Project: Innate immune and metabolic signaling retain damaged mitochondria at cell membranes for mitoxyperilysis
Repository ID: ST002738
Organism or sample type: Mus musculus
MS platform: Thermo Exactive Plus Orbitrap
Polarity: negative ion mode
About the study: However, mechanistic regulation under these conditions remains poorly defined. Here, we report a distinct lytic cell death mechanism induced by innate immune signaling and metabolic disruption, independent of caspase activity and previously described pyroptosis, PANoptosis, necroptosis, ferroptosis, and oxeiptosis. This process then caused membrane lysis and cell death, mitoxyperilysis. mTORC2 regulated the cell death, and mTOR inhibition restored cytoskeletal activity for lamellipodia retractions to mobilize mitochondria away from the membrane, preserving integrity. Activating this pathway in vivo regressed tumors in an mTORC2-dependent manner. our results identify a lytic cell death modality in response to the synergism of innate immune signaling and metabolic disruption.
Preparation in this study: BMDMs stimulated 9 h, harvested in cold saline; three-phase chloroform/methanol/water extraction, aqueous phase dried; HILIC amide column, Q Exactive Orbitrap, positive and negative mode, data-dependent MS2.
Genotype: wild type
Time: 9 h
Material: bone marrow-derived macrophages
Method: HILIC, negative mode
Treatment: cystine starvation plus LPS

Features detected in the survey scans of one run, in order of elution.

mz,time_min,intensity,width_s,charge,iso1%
482.9799,16.00,4.9e5,16,-,-
611.9928,16.00,4.4e5,27,-,-
141.0354,16.00,4.2e5,27,-,-
865.0330,16.00,3.4e5,23,-,-
62.1864,16.00,2.7e5,30,-,-
249.9778,16.00,2.4e5,18,-,-
319.0388,16.00,2.3e5,23,-,-
398.9818,16.00,2.3e5,20,-,-
815.0007,16.00,2.0e5,21,-,-
387.1098,16.00,1.8e5,14,-,-
65.0839,16.00,1.6e5,23,-,-
386.9457,16.00,1.5e5,23,-,-
85.5945,16.00,1.1e5,25,-,-
140.9927,16.00,1.1e5,52,-,-
305.0819,16.00,9.0e4,16,-,-
141.0501,16.00,8.9e4,16,-,-
381.1257,16.03,6.0e5,7,-,-
797.5463,16.03,4.9e5,14,-,-
785.0215,16.03,4.7e5,25,1,52
327.0460,16.03,4.5e5,9,-,-
463.1281,16.03,4.2e5,9,-,-
141.0609,16.03,3.7e5,27,-,-
155.0326,16.03,3.0e5,16,-,-
374.0054,16.03,2.6e5,16,-,-
333.0603,16.03,2.3e5,18,-,-
179.0562,16.03,2.1e5,18,-,-
390.0004,16.03,2.0e5,32,-,-
233.1545,16.03,1.9e5,21,-,-
140.9831,16.03,6.9e4,21,-,-
60.0182,16.03,4.8e4,23,-,-
219.0808,16.07,4.5e5,9,-,-
401.0417,16.07,2.3e5,27,-,-
577.5505,16.07,1.1e5,25,-,-
67.6219,16.07,9.9e4,23,-,-
236.9713,16.11,2.7e5,11,-,-
144.0245,16.11,1.2e5,30,-,-
235.0755,16.15,4.9e5,18,-,-
379.0500,16.18,7.4e5,11,-,-
869.0757,16.18,5.2e5,16,-,-
707.0643,16.18,3.1e5,11,-,-
555.1310,16.22,7.4e5,7,-,-
719.1391,16.22,7.4e5,9,-,-
81.9524,16.22,6.9e5,9,-,-
801.1438,16.22,6.4e5,9,-,-
63.9616,16.22,1.1e5,9,-,-
322.0691,16.26,7.3e5,9,-,-
258.1454,16.26,6.0e5,11,-,-
306.0740,16.26,5.3e5,9,-,-
597.0409,16.26,3.7e5,13,-,-
241.0906,16.26,3.5e5,9,-,-
883.1473,16.26,2.0e5,9,-,-
813.1216,16.29,8.4e5,13,-,-
787.0715,16.29,8.1e5,13,-,-
895.1248,16.29,3.9e5,16,-,-
276.1022,16.33,5.7e5,9,-,-
826.0229,16.37,4.9e5,39,-,-
398.9816,16.37,4.2e5,7,-,-
184.0591,16.37,2.6e5,11,-,-
214.0156,16.37,2.0e5,11,-,-
75.0083,16.37,2.0e5,7,-,-
180.0667,16.37,1.9e5,14,-,-
143.1077,16.37,1.5e5,16,-,-
112.0517,16.37,1.0e5,23,-,-
555.0423,16.37,1.0e5,35,-,-
456.0166,16.41,4.1e5,14,-,-
857.0010,16.41,4.0e5,12,-,-
797.5461,16.41,3.7e5,16,-,-
140.9729,16.41,3.2e5,41,-,-
127.9965,16.41,3.0e5,14,-,-
868.5277,16.41,2.9e5,14,-,-
785.0209,16.41,2.7e5,21,-,-
230.9799,16.41,2.6e5,14,-,-
806.9990,16.41,9.2e4,18,-,-
249.9780,16.41,9.0e4,28,-,-
867.0255,16.45,7.1e5,16,-,-
281.1118,16.45,5.9e5,9,-,-
381.1259,16.45,5.7e5,9,-,-
341.1968,16.45,5.7e5,231,-,-
205.0650,16.45,4.9e5,9,-,-
287.0682,16.45,4.0e5,9,-,-
363.1146,16.45,3.9e5,12,-,-
611.9928,16.45,2.6e5,14,-,-
338.9371,16.45,2.0e5,12,-,-
454.9402,16.45,2.0e5,14,-,-
141.0371,16.45,1.4e5,14,-,-
527.1203,16.45,1.1e5,12,-,-
400.9775,16.45,1.0e5,9,-,-
141.0509,16.45,7.8e4,23,-,-
128.0046,16.45,7.2e4,39,-,-
244.1301,16.48,9.0e5,9,-,-
269.1116,16.48,8.2e5,9,-,-
187.1089,16.48,6.8e5,9,-,-
208.9309,16.48,5.5e5,21,-,-
326.1334,16.48,4.9e5,18,-,-
826.5243,16.48,4.5e5,14,2,79
609.1238,16.48,2.2e5,14,-,-
433.1177,16.48,2.0e5,9,-,-
397.9847,16.48,1.8e5,39,-,-
203.1037,16.52,8.0e5,9,-,-
691.9998,16.52,7.0e5,39,-,-
636.0448,16.52,7.0e5,41,-,-
211.0822,16.52,6.1e5,9,-,-
285.1066,16.52,6.1e5,9,-,-
774.9972,16.52,4.4e5,41,-,-
482.9799,16.52,4.3e5,28,-,-
783.0290,16.52,4.1e5,37,-,-
117.9758,16.52,2.8e5,9,-,-
125.9003,16.52,2.3e5,16,-,-
129.0557,16.52,2.2e5,11,-,-
719.0512,16.52,2.0e5,18,-,-
66.9162,16.52,7.6e4,152,-,-
64.8076,16.52,6.7e4,14,-,-
390.0335,16.56,7.5e5,41,-,-
390.1283,16.56,6.5e5,9,-,-
642.9922,16.56,4.2e5,41,-,-
856.0076,16.56,3.7e5,28,-,-
293.1138,16.56,3.1e5,9,-,-
210.9279,16.56,2.1e5,18,-,-
561.9908,16.56,1.9e5,23,-,-
155.0016,16.56,1.1e5,18,-,-
67.6219,16.56,1.0e5,106,-,-
564.9838,16.56,9.3e4,16,-,-
774.0038,16.60,4.2e5,25,-,-
155.0326,16.60,2.8e5,37,-,-
644.9928,16.60,2.1e5,21,-,-
374.0057,16.60,1.7e5,16,-,-
233.9785,16.60,9.6e4,28,-,-
372.9368,16.60,8.5e4,30,-,-
472.0363,16.64,7.1e5,41,-,-
479.9877,16.64,5.8e5,64,-,-
140.9988,16.64,3.4e5,23,-,-
476.9892,16.64,3.2e5,30,-,-
121.0295,16.64,3.1e5,57,-,-
141.0613,16.64,3.1e5,21,-,-
865.0327,16.64,3.0e5,21,-,-
724.9959,16.64,2.8e5,25,-,-
538.0194,16.64,2.7e5,16,-,-
140.9734,16.64,2.5e5,14,-,-
255.2329,16.64,2.4e5,12,-,-
565.0483,16.64,1.9e5,35,-,-
92.9279,16.64,1.6e5,25,-,-
82.0031,16.68,4.5e5,25,-,-
375.1881,16.68,4.1e5,7,-,-
756.0439,16.68,3.9e5,21,-,-
562.9886,16.68,2.7e5,30,-,-
867.5277,16.68,2.6e5,30,2,108
316.9787,16.68,2.1e5,12,-,-
319.0388,16.68,2.0e5,44,-,-
141.0392,16.68,1.3e5,35,-,-
130.0872,16.68,1.0e5,53,-,-
292.9783,16.68,8.7e4,25,-,-
244.1301,16.71,5.6e5,7,-,-
140.9993,16.71,3.8e5,23,-,-
756.5448,16.71,1.7e5,16,-,-
872.0403,16.71,9.3e4,18,-,-
209.0043,16.75,6.0e5,108,-,-
846.0444,16.75,5.3e5,9,-,-
147.9465,16.75,2.8e5,30,-,-
620.0250,16.75,2.8e5,12,-,-
447.9852,16.75,2.7e5,37,-,-
63.9619,16.75,2.5e5,9,-,-
308.0306,16.79,3.5e5,39,-,-
72.3213,16.79,1.5e5,80,-,-
838.5492,16.83,8.0e5,44,-,-
61.0175,16.83,7.8e5,57,-,-
173.0931,16.83,4.0e5,7,-,-
141.0337,16.83,3.4e5,32,-,-
143.9913,16.83,3.4e5,55,-,-
143.0235,16.83,3.2e5,83,-,-
494.0859,16.83,3.0e5,9,-,-
233.9787,16.83,2.9e5,9,-,-
401.0415,16.83,2.4e5,32,-,-
87.0085,16.83,2.1e5,16,-,-
210.0383,16.83,2.1e5,12,-,-
456.0084,16.83,9.8e4,37,-,-
744.0177,16.83,8.5e4,16,-,-
636.1125,16.87,8.9e5,9,-,-
554.1083,16.87,7.8e5,12,-,-
472.1046,16.87,5.8e5,14,-,-
718.1158,16.87,4.8e5,9,-,-
169.0119,16.87,4.7e5,7,-,-
620.0550,16.87,4.6e5,9,-,-
538.0501,16.87,4.5e5,9,-,-
702.0595,16.87,3.8e5,7,-,-
415.0206,16.87,3.6e5,12,-,-
456.0475,16.87,3.4e5,14,-,-
374.0446,16.87,3.4e5,7,-,-
220.0825,16.87,3.1e5,16,-,-
661.0319,16.87,2.8e5,9,-,-
333.0181,16.87,2.6e5,9,-,-
743.0352,16.87,2.6e5,12,-,-
171.0275,16.87,2.3e5,18,-,-
119.0349,16.87,2.2e5,9,-,-
101.0244,16.87,2.1e5,16,-,-
180.9567,16.87,8.7e4,21,-,-
140.9859,16.87,6.8e4,18,-,-
538.0193,16.91,2.5e5,32,-,-
140.9923,16.91,1.1e5,87,-,-
103.9567,16.91,8.4e4,71,-,-
826.0709,16.95,6.8e5,11,-,-
